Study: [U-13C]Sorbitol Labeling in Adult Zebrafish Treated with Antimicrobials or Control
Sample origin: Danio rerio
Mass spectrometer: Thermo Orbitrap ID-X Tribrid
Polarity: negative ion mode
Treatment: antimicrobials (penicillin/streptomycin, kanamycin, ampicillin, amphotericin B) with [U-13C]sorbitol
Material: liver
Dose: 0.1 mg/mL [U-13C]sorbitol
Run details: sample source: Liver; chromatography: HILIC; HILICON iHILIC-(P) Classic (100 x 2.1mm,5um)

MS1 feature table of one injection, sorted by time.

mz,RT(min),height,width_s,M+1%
279.039,3.68,7.4e4,8,6
303.084,3.69,1.2e5,8,-
185.009,3.69,5.0e4,8,4
141.020,3.69,7.6e3,5,-
267.044,3.69,5.4e3,10,-
248.004,3.70,6.8e3,7,-
147.030,3.70,4.3e3,5,-
325.065,3.70,4.0e3,9,-
292.069,3.72,1.4e4,8,17
99.009,3.73,2.9e4,4,4
101.025,3.73,3.7e3,2,-
282.010,3.73,3.5e3,9,-
131.071,3.74,1.5e4,7,6
141.020,3.75,8.5e3,18,-
147.030,3.76,4.4e3,31,-
251.078,3.76,3.4e3,9,-
114.936,3.77,9.4e3,8,-
111.020,3.77,7.8e3,7,-
118.993,3.78,1.0e4,47,-
120.039,3.79,1.9e4,4,-
162.982,3.82,3.5e4,10,-
284.267,3.82,3.2e3,47,-
162.023,3.83,3.4e3,12,-
96.970,3.85,4.9e3,8,-
173.082,3.86,1.3e4,5,-
110.036,3.86,3.4e3,7,-
99.009,3.87,3.5e4,7,-
92.025,3.88,3.8e3,10,-
157.050,3.88,3.8e3,18,-
330.138,3.89,7.3e4,9,10
117.056,3.89,4.5e3,16,-
142.998,3.90,4.3e3,10,-
99.009,3.91,3.5e4,2,-
135.066,3.91,4.0e3,9,-
114.936,3.93,8.9e3,8,-
156.998,3.93,3.8e3,5,-
151.043,3.94,4.8e3,3,-
195.033,3.94,3.5e3,8,-
357.102,3.95,2.8e4,8,14
173.082,3.95,1.7e4,7,-
110.036,3.95,5.1e3,10,-
87.003,3.95,4.0e3,11,-
171.114,3.97,8.2e3,13,-
131.035,3.97,7.8e3,19,-
254.022,3.98,4.1e3,2,-
226.012,3.99,5.1e3,20,-
110.036,3.99,3.9e3,2,-
155.005,4.01,3.5e3,24,-
141.020,4.02,9.8e3,31,-
193.071,4.02,5.4e3,11,-
145.050,4.02,3.7e3,24,-
120.038,4.03,2.2e4,13,-
142.998,4.05,5.9e3,5,-
139.037,4.05,4.9e3,10,-
166.054,4.05,3.5e3,24,-
99.009,4.06,4.8e4,20,-
228.993,4.06,3.4e4,20,-
76.970,4.07,7.0e3,13,-
227.999,4.07,5.0e3,28,-
94.981,4.08,7.6e4,7,-
71.014,4.08,7.4e4,5,-
163.061,4.09,6.6e3,13,-
135.031,4.09,3.6e3,3,-
71.014,4.11,7.4e4,5,-
142.998,4.11,4.2e3,2,-
111.009,4.13,1.9e4,23,-
73.030,4.15,3.9e4,4,-
114.936,4.15,1.3e4,2,-
208.985,4.15,8.8e3,28,-
143.035,4.15,6.9e3,62,-
305.012,4.15,4.4e3,29,-
142.998,4.18,5.3e3,7,-
126.905,4.22,9.7e3,8,-
162.982,4.23,3.4e4,34,-
254.008,4.23,3.5e3,12,-
343.086,4.24,4.3e3,10,-
128.035,4.25,2.4e4,11,4
151.043,4.26,5.1e3,14,-
258.044,4.27,8.9e3,8,-
254.024,4.29,6.4e3,24,-
169.098,4.29,5.5e3,45,-
155.005,4.30,3.6e3,31,-
231.943,4.31,1.5e4,13,-
143.991,4.31,1.4e4,14,-
273.076,4.31,5.9e3,12,-
162.940,4.32,8.1e3,13,-
87.009,4.32,3.2e3,5,-
124.984,4.33,8.1e4,8,-
161.913,4.33,1.5e4,10,-
187.025,4.33,1.5e4,8,-
114.936,4.33,9.8e3,9,-
225.926,4.33,9.0e3,11,-
209.949,4.34,2.6e4,8,11
88.041,4.34,3.6e3,7,-
328.122,4.35,1.8e4,8,14
200.052,4.35,4.6e3,10,-
142.998,4.35,4.6e3,11,-
132.012,4.36,1.3e4,8,-
316.921,4.36,5.1e3,15,-
177.908,4.38,3.4e3,10,-
125.900,4.39,1.1e4,60,-
141.020,4.40,8.1e3,35,-
254.009,4.41,3.8e3,5,-
221.030,4.42,6.7e3,11,-
147.066,4.43,1.2e4,16,-
103.039,4.44,6.0e3,5,-
132.868,4.45,3.4e3,2,-
117.019,4.46,6.1e3,22,-
151.043,4.46,5.5e3,22,-
147.030,4.46,4.2e3,9,-
253.031,4.47,1.1e4,36,-
121.031,4.47,3.8e3,5,-
99.009,4.49,3.6e4,4,-
142.998,4.49,5.3e3,6,-
116.929,4.50,3.4e3,4,-
185.044,4.51,3.2e3,5,-
114.936,4.52,9.1e3,10,-
130.051,4.52,3.6e3,16,-
166.018,4.53,1.0e5,9,2
99.009,4.53,4.6e4,4,-
185.043,4.53,7.8e3,10,-
127.897,4.55,3.9e3,37,-
119.947,4.55,3.6e3,12,-
254.008,4.55,3.4e3,5,-
114.936,4.56,1.0e4,2,-
94.981,4.57,3.0e4,15,-
281.099,4.58,2.0e4,10,10
96.970,4.58,4.4e3,4,-
99.009,4.60,5.1e4,3,-
73.030,4.60,4.1e4,22,-
119.037,4.60,1.2e4,19,-
88.040,4.60,8.4e3,14,-
173.009,4.61,1.2e4,28,-
214.021,4.61,1.0e4,8,-
141.020,4.61,7.4e3,13,-
305.012,4.61,4.0e3,25,-
157.123,4.62,2.7e4,10,-
162.982,4.63,3.1e4,19,-
142.998,4.63,7.1e3,4,-
263.023,4.64,8.6e3,10,-
179.067,4.64,4.9e3,12,-
176.095,4.64,3.8e3,4,-
254.079,4.64,3.4e3,8,-
190.035,4.65,8.3e3,15,-
226.012,4.65,7.0e3,14,-
176.097,4.65,4.5e3,8,-
191.019,4.65,4.2e3,16,-
147.030,4.66,8.8e3,14,-
142.998,4.66,8.1e3,2,-
255.020,4.66,3.5e3,4,-
129.019,4.67,5.7e4,19,-
111.009,4.68,2.8e4,18,-
210.044,4.68,1.3e4,8,6
208.985,4.68,8.2e3,15,-
117.056,4.68,5.5e3,10,-
219.108,4.68,4.2e3,12,-
251.040,4.68,3.4e3,14,-
165.019,4.69,4.9e4,8,5
102.056,4.69,1.9e4,10,-
114.936,4.69,1.0e4,12,-
102.019,4.69,3.8e3,12,-
99.009,4.70,6.6e4,8,2
152.048,4.70,5.3e3,4,-
143.035,4.71,1.0e5,10,1
120.038,4.71,1.3e4,4,-
119.037,4.71,9.8e3,4,-
119.038,4.71,6.1e3,5,-
141.020,4.71,5.7e3,19,-
101.061,4.71,3.7e3,4,-
144.038,4.71,3.3e3,9,-
152.049,4.72,4.2e3,9,-
206.105,4.73,3.3e3,5,-
177.097,4.74,6.4e3,4,-
173.010,4.74,5.3e3,5,-
91.029,4.74,3.3e3,2,-
92.034,4.75,7.3e3,3,-
114.937,4.75,6.0e3,4,-
206.103,4.75,4.6e3,7,-
208.987,4.75,4.4e3,7,-
281.051,4.76,2.0e4,10,-
384.153,4.76,6.7e3,7,18
267.065,4.76,5.3e3,6,-
250.075,4.77,5.0e3,15,-
112.052,4.77,4.2e3,10,-
151.027,4.77,4.0e3,8,-
176.098,4.77,3.6e3,5,-
253.033,4.77,3.2e3,10,-
269.079,4.78,4.6e3,5,-
263.043,4.78,4.2e3,9,-
349.077,4.80,3.7e3,8,-
89.040,4.81,4.5e3,7,-
89.051,4.81,3.4e3,2,-
201.040,4.81,3.3e3,10,-
357.105,4.82,1.2e4,7,16
135.031,4.82,6.5e3,8,-
89.029,4.82,4.7e3,10,-
263.041,4.82,4.3e3,15,-
171.027,4.83,1.2e4,16,-
303.050,4.83,6.1e3,8,-
130.088,4.83,4.8e3,4,-
